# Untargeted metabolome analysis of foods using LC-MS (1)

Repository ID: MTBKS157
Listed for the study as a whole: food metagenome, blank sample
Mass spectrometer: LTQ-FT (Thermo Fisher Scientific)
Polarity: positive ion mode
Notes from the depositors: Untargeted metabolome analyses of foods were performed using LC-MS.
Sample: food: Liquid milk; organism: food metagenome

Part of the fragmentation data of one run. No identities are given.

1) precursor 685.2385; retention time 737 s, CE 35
strong (>30%): 324.976 342.872 486.890 648.938 666.715
medium (5-30%): 504.818
weak (<5%): 288.804 373.176 463.501 469.157

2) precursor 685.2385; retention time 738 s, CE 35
strong (>30%): 465.046 667.692
medium (5-30%): 325.671 342.970 570.336 595.845 650.586
weak (<5%): 374.927

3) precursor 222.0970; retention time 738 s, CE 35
strong (>30%): 203.993
weak (<5%): 186.036

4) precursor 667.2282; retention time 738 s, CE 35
strong (>30%): 486.964 648.957
medium (5-30%): 325.213 457.283 468.279 485.884 568.997 593.714
weak (<5%): 240.972 649.629

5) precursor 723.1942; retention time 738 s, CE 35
strong (>30%): 381.171 383.026 414.404 689.229
medium (5-30%): 346.975

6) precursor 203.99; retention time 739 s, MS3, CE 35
strong (>30%): 126.009 167.945 185.962
weak (<5%): 138.013

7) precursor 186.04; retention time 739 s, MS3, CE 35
strong (>30%): 144.074 167.943
medium (5-30%): 137.914

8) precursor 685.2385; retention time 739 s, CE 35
strong (>30%): 342.936 343.994 463.156 465.267 505.786 649.531 668.093 669.202
medium (5-30%): 639.860 651.863

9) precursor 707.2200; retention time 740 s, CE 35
strong (>30%): 365.163

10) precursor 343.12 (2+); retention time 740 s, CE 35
strong (>30%): 324.921
medium (5-30%): 162.929 180.609
weak (<5%): 306.341 307.025

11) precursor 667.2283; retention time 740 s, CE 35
strong (>30%): 324.957 486.940 504.788 648.989
medium (5-30%): 288.778 306.677 323.809 366.686 606.547 611.000

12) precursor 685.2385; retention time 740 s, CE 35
strong (>30%): 668.911
medium (5-30%): 378.172 465.861 589.108 650.510
